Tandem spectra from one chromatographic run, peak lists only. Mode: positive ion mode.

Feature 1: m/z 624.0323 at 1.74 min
331.9536 8
333.9523 7
336.9630 4
351.9590 8
393.9759 9
395.9632 4
415.9724 6
455.9812 8
475.9924 7
477.9905 14
478.9973 8
540.0081 10
558.0151 7
622.0272 100

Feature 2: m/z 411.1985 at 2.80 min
105.0727 3
185.1140 4
216.1051 3
261.1299 13
305.1600 4
393.1947 3
409.2236 4
411.1992 100

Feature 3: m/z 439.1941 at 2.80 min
187.0739 5
190.1208 7
231.0906 6
305.1578 40
306.1629 7
307.1278 7
323.1517 5
439.1947 100

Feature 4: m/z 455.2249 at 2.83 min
191.1268 8
198.0723 9
215.1732 6
305.1552 25
309.1652 9
345.1284 6
349.1841 83
350.1867 13
351.1876 6
359.1061 6
453.2275 5
455.2253 100

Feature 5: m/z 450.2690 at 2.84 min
107.0506 9
133.0844 22
175.0927 5
177.1098 6
190.1290 5
233.0831 5
247.0932 5
283.1773 10
327.2024 100
328.2067 10
349.1831 5
450.2701 18

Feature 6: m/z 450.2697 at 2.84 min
105.0684 3
107.0485 7
107.0851 5
133.0860 10
149.0437 3
151.0764 5
175.0942 3
177.1100 11
190.1282 4
221.1343 5
283.1764 9
327.2024 100
328.2053 11
329.2052 6
349.1830 6
450.2694 22

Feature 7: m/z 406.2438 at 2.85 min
105.0687 4
107.0498 6
133.0856 10
177.1089 10
180.1095 5
190.1223 13
221.1432 5
283.1754 100
284.1775 19
285.1807 5
305.1518 8
406.2444 8

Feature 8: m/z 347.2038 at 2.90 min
105.0716 8
190.1208 7
191.1287 5
229.1299 4
257.1270 18
258.1261 3
261.1269 7
285.1252 5
303.1344 19
304.1319 5
347.2049 100

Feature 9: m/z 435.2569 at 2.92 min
105.0692 9
121.0656 6
152.0771 5
160.0469 3
161.0933 7
228.1939 5
261.1363 6
349.1823 5
395.1696 6
407.2047 4
433.2067 3
433.2604 6
435.2564 100

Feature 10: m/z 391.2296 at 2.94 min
105.0737 5
149.0251 8
163.1107 4
167.0314 6
173.0811 10
189.0938 5
201.1085 3
241.1450 4
273.1002 4
305.1535 6
313.1793 4
373.1883 5
389.2490 6
391.2298 100

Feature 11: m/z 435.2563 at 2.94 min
114.0912 6
149.0961 4
190.1227 9
349.1789 6
435.2550 100

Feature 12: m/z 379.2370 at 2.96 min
137.0450 10
138.0939 5
154.1187 9
170.1164 26
171.1499 32
172.1527 9
173.0288 5
186.1461 7
188.0530 100
189.0556 8
190.1214 6
199.1441 23
200.1465 9
205.0796 25
206.0831 11
239.1375 5
253.1906 8
261.1285 40
280.1674 12
281.1718 10
309.2589 5
321.2082 5
331.2154 6
335.1457 22
363.2250 45
363.7191 15
364.7211 10
374.1945 8
376.2358 10
377.2277 16
379.2364 11

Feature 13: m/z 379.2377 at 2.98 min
105.0730 10
124.0749 7
137.0457 11
138.0920 18
154.1223 22
170.1174 15
171.1195 8
171.1478 43
172.1529 8
186.1508 7
188.0526 100
189.0554 8
190.0455 6
190.1213 17
199.1449 11
200.1457 8
205.0788 58
206.0842 5
207.0778 5
213.1584 5
217.1265 7
261.1308 29
273.1561 6
278.1682 6
280.1663 30
329.7001 12
335.1489 16
336.1418 5
360.1752 6
363.2227 34
363.7221 6
364.7269 8
374.1893 9
375.1944 7
377.1887 9
377.2280 10

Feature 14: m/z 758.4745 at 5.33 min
407.1896 9
754.5325 8
758.4747 100

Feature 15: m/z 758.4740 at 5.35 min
754.5257 9
758.4755 100

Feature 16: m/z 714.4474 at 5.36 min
371.1604 4
435.2341 3
710.4977 5
711.5103 2
714.4467 100

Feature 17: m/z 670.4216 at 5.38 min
155.0702 2
199.0929 2
331.1775 4
419.2217 2
508.3596 5
510.3741 2
667.4521 3
670.4221 100

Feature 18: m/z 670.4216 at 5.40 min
228.1327 1
234.1925 2
247.2377 1
667.4764 4
668.2982 2
670.4207 100

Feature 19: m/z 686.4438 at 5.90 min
107.0837 6
121.0998 4
151.1219 4
163.1105 7
163.1443 5
165.1290 5
165.1642 11
183.1747 9
185.1806 4
219.2152 10
230.1381 20
231.1387 7
247.2391 12
275.2392 14
276.2398 4
293.2473 7
340.2105 9
344.2890 5
362.3023 8
390.2982 5
394.2571 4
408.3148 11
504.3708 8
505.3724 5
522.3767 100
523.3835 56
524.3826 12
614.4132 6
668.4390 49
669.4383 20
670.4434 7

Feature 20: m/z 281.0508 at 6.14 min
121.0322 6
133.1021 7
137.1361 5
149.0230 100
150.0264 26
245.2232 9
263.2379 7
279.1920 6

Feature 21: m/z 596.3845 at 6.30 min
133.0869 12
415.2497 41
594.5035 20
596.3836 100

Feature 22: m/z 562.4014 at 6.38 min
560.4304 11
562.4012 100

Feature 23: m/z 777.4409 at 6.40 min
165.1621 5
183.1740 9
247.2428 6
275.2351 10
293.2494 7
302.1595 24
303.1633 4
308.1445 5
362.3028 4
380.1691 24
381.1649 5
412.2344 8
423.2702 4
576.3879 15
577.3947 11
578.3919 5
594.3992 100
594.4673 3
595.4041 38
596.4056 9
610.3201 4
616.3804 6
634.3937 57
635.3966 27
708.4266 8
740.4579 45
741.4619 20
742.4600 7
758.4661 4
759.4703 4
760.4689 3
762.4366 6

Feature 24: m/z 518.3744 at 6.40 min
349.1837 7
518.3728 100

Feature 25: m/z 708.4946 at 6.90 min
109.1011 7
365.1316 8
704.5361 6
708.4951 100

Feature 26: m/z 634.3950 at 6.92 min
194.0802 7
252.1235 4
308.1493 21
309.1487 5
324.1394 8
326.1452 3
380.1680 19
381.1685 6
430.2929 16
431.3020 4
448.2986 3
449.3091 4
544.3640 16
545.3627 4
562.3732 16
563.3784 3
564.3754 3
616.3844 8
617.3830 3
634.3912 100

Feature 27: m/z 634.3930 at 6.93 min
176.0695 2
194.0792 5
195.0784 1
227.0917 2
308.1455 18
309.1509 3
309.1825 3
310.1509 2
324.1418 6
325.1445 3
333.2430 3
337.0983 2
380.1683 19
381.1675 3
430.2915 12
431.2954 4
440.3520 1
448.3066 5
544.3580 7
545.3607 4
562.3690 10
562.4398 3
562.5067 3
563.2972 2
563.3806 7
564.3913 2
616.3797 6
617.3766 4
634.3931 100

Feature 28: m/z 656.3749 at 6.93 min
133.0851 50
134.0900 7
160.0328 11
177.1114 12
221.1411 13
353.2215 10
371.2302 7
459.2797 100
460.2844 14
470.2828 55
471.2909 19
642.4919 8
656.3767 37

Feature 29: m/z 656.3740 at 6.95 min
133.0855 36
160.0371 25
177.1115 15
221.1439 9
265.1582 10
459.2815 100
460.2804 15
461.2855 10
470.2831 36
471.2944 14
584.3502 16
641.4770 8
656.3726 29

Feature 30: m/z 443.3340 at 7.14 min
442.3771 3
443.3340 100

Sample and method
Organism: Cyanobacteria
Mass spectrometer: maXis
Data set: Cyanobacteria Plate 32 33 34
